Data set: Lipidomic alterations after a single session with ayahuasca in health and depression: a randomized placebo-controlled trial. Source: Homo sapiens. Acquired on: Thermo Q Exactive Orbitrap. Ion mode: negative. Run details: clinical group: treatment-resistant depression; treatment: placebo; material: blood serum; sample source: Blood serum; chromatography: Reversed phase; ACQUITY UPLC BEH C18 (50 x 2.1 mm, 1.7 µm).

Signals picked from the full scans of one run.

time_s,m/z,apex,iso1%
540,887.566,4.2e5,55
540,787.597,2.9e5,-
540,365.032,2.3e5,-
540,793.568,2.3e5,-
540,913.557,1.7e5,-
540,449.099,1.5e5,-
540,558.299,1.2e5,-
540,318.995,1.2e5,-
541,217.014,4.0e5,-
541,369.301,1.5e5,-
541,203.983,1.2e5,-
541,327.145,1.1e5,-
541,149.061,1.1e5,-
541,693.247,4.2e5,-
541,367.358,2.7e5,-
541,431.228,1.9e5,-
541,694.303,1.9e5,-
541,517.301,1.5e5,-
541,647.511,1.4e5,-
541,371.170,1.4e5,-
541,629.302,1.2e5,-
542,304.964,2.6e5,-
542,259.119,1.9e5,-
542,664.321,1.7e5,-
542,229.108,9.7e4,-
543,346.177,3.8e5,-
543,604.253,3.4e5,56
543,629.340,2.4e5,-
543,946.580,2.1e5,-
543,357.192,1.9e5,-
543,248.080,1.8e5,-
543,259.155,1.6e5,-
543,285.207,1.3e5,-
543,465.049,3.1e5,-
543,548.259,2.5e5,-
543,301.980,1.5e5,-
543,392.905,1.4e5,-
543,276.931,1.4e5,-
544,466.266,2.7e5,-
544,621.262,2.3e5,-
544,686.569,1.6e5,-
544,466.577,1.6e5,-
544,532.287,1.5e5,-
545,445.267,3.2e5,-
545,826.597,2.8e5,-
545,582.377,2.8e5,-
545,421.291,1.2e5,-
545,336.952,1.1e5,-
546,377.003,2.1e5,-
546,476.985,2.1e5,-
546,300.263,1.5e5,-
546,287.911,1.4e5,-
546,602.310,3.9e5,-
546,217.012,2.7e5,-
546,287.045,2.1e5,-
546,763.597,1.8e5,-
546,345.156,1.5e5,-
546,271.228,1.5e5,-
546,767.286,1.4e5,-
546,217.108,1.4e5,-
547,595.276,4.2e5,-
547,373.186,2.1e5,-
547,301.166,2.0e5,-
547,509.315,1.8e5,-
547,802.560,1.8e5,-
547,387.273,1.6e5,-
547,173.082,1.5e5,-
547,817.578,1.5e5,-
548,800.582,2.6e5,-
548,239.129,1.8e5,-
548,463.328,1.8e5,-
548,203.030,1.7e5,-
548,411.348,1.4e5,-
548,331.176,1.2e5,-
548,256.946,1.2e5,-
549,495.337,4.3e5,-
549,134.865,1.7e5,-
549,375.203,1.3e5,-
549,276.932,1.2e5,-
549,516.935,1.2e5,-
549,285.026,2.4e5,-
549,391.316,2.2e5,-
549,588.306,2.0e5,-
549,203.983,1.9e5,-
549,180.067,1.7e5,-
549,227.165,1.7e5,-
549,845.610,1.7e5,-
550,211.134,1.9e5,-
550,479.306,1.7e5,-
550,361.011,1.7e5,-
550,378.059,1.6e5,-
550,257.103,1.4e5,-
550,441.019,1.3e5,-
550,113.061,1.2e5,-
550,407.295,1.2e5,-
551,465.574,3.8e5,47
551,228.045,2.5e5,-
551,271.119,1.8e5,-
551,141.061,1.4e5,-
551,379.055,1.1e5,-
551,204.026,1.0e5,-
551,547.296,2.2e5,-
551,869.610,2.0e5,-
551,558.303,1.8e5,-
551,660.346,1.6e5,-
551,517.280,1.5e5,-
551,496.341,1.4e5,-
551,215.129,1.4e5,-
551,241.145,1.3e5,-
552,697.327,4.2e5,-
552,579.535,3.2e5,-
552,141.011,2.6e5,-
552,537.390,2.1e5,-
552,763.597,2.1e5,-
552,586.334,2.0e5,-
552,850.561,1.8e5,-
552,841.577,1.7e5,-
552,788.600,1.6e5,-
552,577.521,1.5e5,-
552,658.373,1.5e5,-
552,243.160,1.4e5,-
552,445.243,1.2e5,-
553,465.581,2.9e5,-
553,465.048,2.5e5,-
553,389.182,2.1e5,-
553,365.343,2.0e5,-
553,391.306,1.9e5,-
553,224.993,1.8e5,-
553,216.989,1.8e5,-
553,131.071,1.7e5,-
553,669.258,1.2e5,-
553,224.023,1.1e5,-
553,197.309,1.1e5,-
554,162.020,1.9e5,-
554,174.992,1.7e5,-
554,379.252,1.6e5,-
554,268.902,1.3e5,-
555,360.017,2.0e5,-
555,442.980,1.8e5,-
555,336.910,1.5e5,-
555,891.595,1.2e5,-
555,187.134,1.2e5,-
555,245.997,9.0e4,-
556,271.228,1.3e5,-
556,651.246,1.4e5,-
556,275.150,1.4e5,-
556,279.039,1.3e5,-
556,149.010,1.1e5,-
557,157.051,1.8e5,-
557,216.920,1.5e5,-
557,748.332,1.0e5,-
558,640.571,1.8e5,-
558,192.139,1.6e5,-
558,509.316,1.4e5,-
558,299.186,1.4e5,-
558,291.008,1.2e5,-
559,201.077,1.6e5,-
559,199.134,1.7e5,-
559,415.234,1.7e5,-
559,768.316,1.3e5,-
559,140.973,1.1e5,-
559,403.196,1.0e5,-
560,465.574,2.6e5,-
560,141.011,2.5e5,-
560,411.348,1.6e5,-
560,642.542,1.6e5,-
560,465.431,1.5e5,-
560,588.306,1.4e5,-
560,159.103,1.3e5,-
560,216.986,1.0e5,-
561,892.607,4.2e5,72
561,639.568,3.5e5,-
561,257.140,2.0e5,-
561,815.628,1.8e5,-
561,677.291,1.7e5,-
561,743.295,1.3e5,-
561,369.301,1.3e5,-
561,428.916,1.1e5,-
562,870.622,2.6e5,55
562,356.965,1.4e5,-
562,282.252,1.4e5,-
562,134.865,1.4e5,-
562,301.011,1.2e5,-
562,200.174,1.2e5,-
562,415.197,1.2e5,-
562,241.181,1.1e5,-
562,418.914,9.2e4,-
563,563.283,2.5e5,-
563,767.287,2.2e5,-
563,433.316,2.0e5,-
563,562.289,1.4e5,-
563,209.969,1.3e5,-
563,229.045,9.4e4,-
564,217.014,4.2e5,-
564,465.033,2.1e5,-
564,545.284,2.1e5,-
564,537.390,2.0e5,-
564,603.307,1.9e5,-
564,248.080,1.9e5,-
564,387.330,1.8e5,-
